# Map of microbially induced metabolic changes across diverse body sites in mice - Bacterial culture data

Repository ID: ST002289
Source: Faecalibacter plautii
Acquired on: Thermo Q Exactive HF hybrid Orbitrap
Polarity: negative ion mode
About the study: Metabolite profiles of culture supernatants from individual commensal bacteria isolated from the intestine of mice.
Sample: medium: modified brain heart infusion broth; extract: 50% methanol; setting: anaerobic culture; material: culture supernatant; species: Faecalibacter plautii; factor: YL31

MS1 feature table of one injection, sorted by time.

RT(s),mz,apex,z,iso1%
523,283.103,2.5e4,-,-
523,217.118,2.0e4,-,-
523,157.967,1.8e4,-,-
523,245.946,1.7e4,-,-
523,202.957,1.3e4,-,-
523,331.161,3.5e4,-,-
523,540.169,1.5e4,-,-
525,132.867,5.0e4,-,-
525,621.198,3.3e4,1,25
525,134.864,2.8e4,-,-
525,134.865,1.8e4,-,-
525,210.949,1.7e4,-,-
525,227.936,1.5e4,-,-
525,228.063,1.1e4,-,-
526,229.936,9.7e4,-,-
526,292.922,9.0e4,-,-
526,216.927,7.5e4,-,-
526,296.818,6.2e4,-,-
526,198.892,6.2e4,-,-
526,226.829,5.6e4,-,-
526,188.941,4.6e4,-,-
526,243.930,4.1e4,-,-
526,203.103,3.9e4,-,-
526,237.896,2.8e4,-,-
526,241.891,2.7e4,-,-
526,180.930,2.5e4,-,-
526,80.963,2.2e4,-,-
526,382.074,2.1e4,-,-
526,186.933,2.1e4,-,-
526,314.904,2.0e4,-,-
526,185.946,1.8e4,-,-
526,390.868,1.6e4,-,-
526,288.130,1.5e4,-,-
526,198.894,1.4e4,-,-
526,157.930,1.3e4,-,-
526,486.159,1.1e4,-,-
526,364.064,1.1e4,-,-
526,132.946,1.0e4,-,-
526,147.029,8.9e4,1,4
526,88.988,6.7e4,-,-
526,161.045,6.7e4,1,6
526,135.970,2.3e4,-,-
526,121.029,1.8e4,-,-
526,101.024,1.8e4,-,-
526,129.019,1.8e4,-,-
526,179.884,1.7e4,-,-
526,333.998,1.7e4,-,-
526,186.964,1.6e4,-,-
526,224.881,1.4e4,-,-
526,251.876,1.4e4,-,-
526,133.014,1.3e4,-,-
526,180.921,1.2e4,-,-
526,119.975,1.2e4,-,-
526,195.886,1.2e4,-,-
526,180.899,1.1e4,-,-
527,208.916,9.7e4,-,-
527,165.018,8.0e4,1,8
527,137.035,6.2e4,-,-
527,278.897,5.2e4,-,-
527,57.975,4.9e4,-,-
527,216.853,4.5e4,-,-
527,145.014,3.3e4,-,-
527,207.050,3.1e4,-,-
527,504.145,3.1e4,1,23
527,549.177,3.0e4,-,-
527,149.045,2.8e4,-,-
527,403.134,2.3e4,1,24
527,306.967,1.9e4,-,-
527,190.017,1.3e4,-,-
527,260.887,1.3e4,-,-
527,277.031,1.3e4,-,-
527,278.980,1.3e4,-,-
527,330.869,1.2e4,-,-
527,112.040,1.2e4,-,-
527,270.930,1.0e4,-,-
528,61.988,8.9e4,-,-
528,178.948,8.0e4,-,-
528,251.912,7.3e4,-,-
528,275.123,6.7e4,-,-
528,296.064,5.5e4,1,10
528,304.912,4.2e4,-,-
528,242.942,3.9e4,-,-
528,531.192,2.8e4,1,21
528,215.066,2.4e4,-,-
528,550.189,2.2e4,2,47
528,248.908,1.8e4,-,-
528,229.951,1.3e4,-,-
528,310.878,1.2e4,-,-
528,96.987,3.5e4,-,-
528,195.905,1.5e4,-,-
531,117.928,9.2e4,-,-
531,171.910,7.7e4,-,-
531,114.934,3.9e4,-,-
531,146.927,1.2e4,-,-
533,173.962,1.2e4,-,-
534,243.967,1.0e5,-,-
534,188.949,3.0e4,-,-
534,273.977,1.9e4,-,-
534,172.946,1.7e4,-,-
534,115.897,1.6e4,-,-
535,134.864,2.9e4,-,-
535,134.865,2.0e4,-,-
535,245.946,1.8e4,-,-
535,101.941,1.6e4,-,-
535,136.862,1.2e4,-,-
536,157.967,1.9e4,-,-
536,173.962,1.2e4,-,-
537,100.926,5.6e4,-,-
537,160.935,1.9e4,-,-
537,117.924,1.9e4,-,-
537,145.931,4.3e4,-,-
537,331.106,2.4e4,1,20
537,202.957,1.4e4,-,-
538,578.686,3.8e4,2,49
538,115.943,1.9e4,-,-
538,261.977,1.4e4,-,-
538,244.967,1.0e4,-,-
539,100.926,5.9e4,-,-
540,100.952,2.2e4,1,11
540,146.927,1.7e4,-,-
541,101.941,2.3e4,-,-
541,83.930,1.2e4,-,-
542,116.035,2.9e4,-,-
542,97.931,2.8e4,-,-
543,117.924,2.3e4,-,-
543,100.914,2.2e4,-,-
543,119.924,1.4e4,-,-
544,100.926,6.4e4,-,-
546,101.941,2.6e4,-,-
546,146.927,1.7e4,-,-
547,100.914,1.9e4,-,-
548,116.035,2.9e4,-,-
548,102.937,2.4e4,-,-
549,146.921,5.7e4,-,-
549,115.897,1.9e4,-,-
549,117.055,1.1e4,-,-
551,83.930,1.4e4,-,-
552,102.932,9.2e4,1,3
552,117.919,8.1e4,-,-
552,97.931,3.0e4,-,-
554,100.952,2.2e4,1,11
554,115.943,1.8e4,-,-
555,145.931,3.0e4,-,-
556,100.926,6.7e4,-,-
556,183.933,6.2e4,-,-
556,115.897,1.9e4,-,-
556,144.891,1.1e4,-,-
556,129.936,3.2e4,-,-
557,132.867,3.5e4,-,-
557,134.865,1.5e4,-,-
559,100.926,5.7e4,1,8
559,142.928,9.5e4,-,-
559,101.941,2.7e4,-,-
559,132.900,2.6e4,-,-
560,101.924,1.4e4,-,-
560,286.093,1.2e4,-,-
560,155.873,1.2e4,-,-
561,100.926,6.3e4,1,7
561,116.035,3.0e4,-,-
562,100.914,2.2e4,-,-
562,98.971,1.1e4,-,-
563,146.927,1.8e4,-,-
563,144.955,1.0e4,-,-
563,115.943,1.8e4,1,11
564,100.926,5.3e4,-,-
565,128.928,3.2e4,-,-
565,145.926,2.2e4,-,-
565,83.930,1.5e4,-,-
566,100.952,2.0e4,-,-
566,158.900,1.4e4,-,-
569,116.035,3.4e4,-,-
569,114.934,3.2e4,-,-
569,100.914,2.0e4,-,-
569,115.897,1.8e4,-,-
569,101.941,3.1e4,-,-
572,136.892,1.6e4,-,-
572,100.926,5.6e4,-,-
573,100.914,2.0e4,-,-
574,100.926,5.5e4,-,-
576,224.802,1.8e4,-,-
577,115.897,1.7e4,-,-
578,103.040,1.5e4,-,-
578,146.927,1.7e4,-,-
580,117.928,6.2e4,-,-
581,119.907,4.5e4,-,-
581,114.934,2.6e4,-,-
581,137.891,1.9e4,-,-
582,100.914,1.9e4,-,-
583,100.952,1.8e4,-,-
583,117.055,1.1e4,-,-
584,100.926,5.2e4,-,-
584,328.808,3.0e4,-,-
584,96.969,4.3e4,-,-
584,189.920,2.5e4,-,-
584,352.852,1.3e4,-,-
585,116.035,3.6e4,-,-
586,134.865,1.2e4,-,-
588,100.952,1.7e4,-,-
588,83.930,1.1e4,-,-
588,312.835,3.7e4,-,-
588,97.931,2.5e4,-,-
589,100.914,1.4e4,-,-
591,96.969,3.4e4,-,-
591,101.941,2.3e4,-,-
591,179.891,1.2e4,-,-
594,101.941,2.2e4,-,-
594,119.924,1.0e4,-,-
594,195.050,1.6e4,-,-
595,117.924,1.4e4,-,-
597,96.969,3.3e4,-,-
597,100.926,4.5e4,-,-
598,145.931,1.6e4,-,-
599,114.933,2.2e4,-,-
599,101.941,1.9e4,-,-
600,100.926,3.8e4,-,-
601,97.931,1.8e4,-,-
602,145.931,1.5e4,-,-
602,146.927,1.2e4,-,-
604,118.926,1.2e4,-,-
605,117.928,4.6e4,-,-
607,117.919,4.7e4,-,-
607,100.926,3.5e4,-,-
607,101.941,1.8e4,-,-
608,97.931,1.5e4,-,-
610,207.836,5.2e4,-,-
610,117.918,4.2e4,-,-
612,207.836,6.6e4,-,-
612,100.926,3.3e4,-,-
612,117.924,1.4e4,-,-
613,115.897,1.0e4,-,-
616,179.055,1.2e4,-,-
616,331.106,1.2e4,-,-
619,96.969,2.2e4,-,-
621,207.836,6.6e4,1,3
621,100.952,1.1e4,-,-
623,100.926,2.6e4,-,-
624,117.919,3.8e4,-,-
625,101.941,1.4e4,-,-
625,155.865,2.0e4,-,-
626,96.969,1.8e4,-,-
627,331.106,1.0e4,-,-
631,100.926,2.3e4,-,-
632,207.836,7.4e4,-,-
633,125.873,2.4e4,-,-
634,215.867,6.4e4,1,3
634,96.969,1.6e4,-,-
637,116.035,2.7e4,-,-
637,127.870,1.5e4,-,-
638,117.919,3.2e4,-,-
638,209.833,2.3e4,-,-
641,96.969,1.3e4,-,-
641,117.928,2.4e4,1,9
641,116.035,2.3e4,-,-
642,97.931,1.1e4,-,-
646,116.035,2.4e4,-,-
648,100.926,1.6e4,-,-
652,101.941,1.1e4,-,-
653,257.818,1.2e4,-,-
653,255.821,1.7e4,-,-
654,195.810,3.9e4,-,-
654,116.035,2.1e4,-,-
654,199.804,2.1e4,-,-
655,197.807,5.0e4,-,-
657,257.818,1.4e4,-,-
657,117.919,2.7e4,-,-
660,116.035,2.2e4,-,-
660,257.818,1.1e4,-,-
662,100.926,1.2e4,-,-
666,96.969,1.1e4,-,-
667,114.933,1.2e4,-,-
669,117.919,2.7e4,-,-
669,117.928,2.4e4,-,-
671,116.035,2.2e4,-,-
673,171.946,1.5e4,-,-
674,116.920,1.1e5,-,-
674,96.960,3.1e4,-,-
674,117.919,2.6e4,-,-
675,114.933,1.2e4,-,-
676,207.836,5.2e4,-,-
676,117.928,2.5e4,-,-
682,117.919,2.8e4,-,-
682,116.035,2.2e4,-,-
685,117.928,2.2e4,-,-
685,331.106,1.1e4,-,-
688,116.035,2.3e4,-,-
691,117.919,2.6e4,-,-
691,171.946,1.4e4,-,-
700,116.035,2.1e4,-,-
703,100.926,1.3e4,-,-
705,207.836,3.2e4,1,4
706,114.933,1.1e4,-,-
707,171.946,1.4e4,1,5
710,117.918,2.8e4,-,-
713,171.946,1.2e4,-,-
714,147.920,1.2e4,-,-
719,116.035,2.5e4,-,-
720,117.918,2.7e4,-,-
